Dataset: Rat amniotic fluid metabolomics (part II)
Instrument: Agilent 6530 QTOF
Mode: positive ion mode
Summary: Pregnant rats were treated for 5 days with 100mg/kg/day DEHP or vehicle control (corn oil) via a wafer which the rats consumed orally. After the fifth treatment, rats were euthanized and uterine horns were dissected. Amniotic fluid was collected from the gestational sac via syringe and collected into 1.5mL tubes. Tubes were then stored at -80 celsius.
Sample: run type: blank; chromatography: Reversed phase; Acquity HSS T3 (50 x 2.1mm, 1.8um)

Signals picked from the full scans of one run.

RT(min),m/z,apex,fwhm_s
24.62,423.770,1.9e4,4
24.62,402.764,1.4e4,4
24.62,795.050,1.0e4,5
24.62,385.281,6.9e3,9
24.62,746.519,6.3e3,4
24.62,381.741,5.9e3,5
24.62,828.556,4.7e3,9
24.63,816.571,1.3e4,9
24.63,774.034,6.1e3,6
24.64,818.568,2.1e4,5
24.64,417.770,1.1e4,4
24.64,810.057,5.7e3,5
24.65,822.582,5.0e3,4
24.65,857.586,4.3e3,3
24.66,783.052,1.1e4,5
24.66,778.549,1.1e4,6
24.66,436.777,4.9e3,8
24.66,754.043,4.0e3,4
24.67,700.528,1.2e4,4
24.67,758.046,7.0e3,4
24.67,761.553,6.3e3,4
24.67,762.042,4.9e3,4
24.67,722.511,4.2e3,5
24.67,395.751,3.6e3,5
24.67,369.743,3.6e3,4
24.67,773.045,8.7e3,4
24.67,776.554,8.3e3,4
24.67,399.757,7.3e3,4
24.67,775.565,6.6e3,5
24.67,826.538,4.7e3,5
24.68,145.955,1.3e4,8
24.68,856.574,9.2e3,8
24.68,337.167,4.1e3,5
24.69,168.983,1.4e4,7
24.69,780.554,1.1e4,6
24.69,811.058,9.6e3,3
24.69,792.054,9.4e3,7
24.69,798.055,7.3e3,8
24.69,808.055,5.5e3,8
24.69,129.979,4.6e3,8
24.69,492.347,4.3e3,5
24.70,167.013,1.3e4,8
24.70,99.970,1.3e4,8
24.70,140.995,1.0e4,7
24.70,116.986,7.4e3,8
24.70,817.060,7.3e3,8
24.70,141.961,6.8e3,7
24.70,801.555,5.3e3,6
24.70,101.965,5.2e3,7
24.70,793.048,4.3e3,9
24.70,142.991,4.2e3,7
24.70,158.012,3.7e3,8
24.71,504.347,5.5e3,5
24.71,894.547,4.1e3,5
24.71,363.183,3.6e3,10
24.72,814.573,2.4e4,4
24.72,415.772,1.4e4,5
24.72,829.569,6.6e3,5
24.72,790.060,6.1e3,4
24.72,791.051,4.8e3,10
24.72,812.062,4.5e3,3
24.72,818.058,4.0e3,6
24.72,799.053,3.6e3,9
24.72,412.763,1.3e4,3
24.72,809.066,1.2e4,3
24.72,394.751,9.6e3,4
24.72,799.556,8.9e3,4
24.72,796.058,8.4e3,6
24.72,413.759,7.0e3,4
24.72,820.568,6.4e3,6
24.72,852.544,5.3e3,4
24.72,803.077,3.9e3,3
24.73,787.563,1.1e4,4
24.73,782.071,5.6e3,4
24.74,398.289,1.4e4,4
24.74,804.565,1.2e4,4
24.74,822.594,5.2e3,4
24.74,726.545,4.4e3,5
24.74,787.048,3.6e3,13
24.75,784.060,1.7e4,3
24.75,778.073,8.5e3,4
24.75,844.548,6.4e3,5
24.76,819.607,6.0e3,3
24.82,789.045,1.0e4,7
24.82,772.065,6.2e3,7
24.82,799.592,4.4e3,4
24.83,478.330,2.0e4,5
24.83,844.540,9.4e3,9
24.83,391.776,5.3e3,5
24.84,339.183,8.7e3,8
24.84,758.582,7.2e3,5
24.84,814.052,4.2e3,4
24.85,733.619,5.7e3,5
24.85,806.057,4.2e3,5
24.85,791.073,3.6e3,5
24.86,797.066,1.7e4,4
24.86,797.581,1.0e4,2
24.87,817.064,2.3e4,5
24.87,813.572,6.7e3,6
24.87,785.600,6.1e3,6
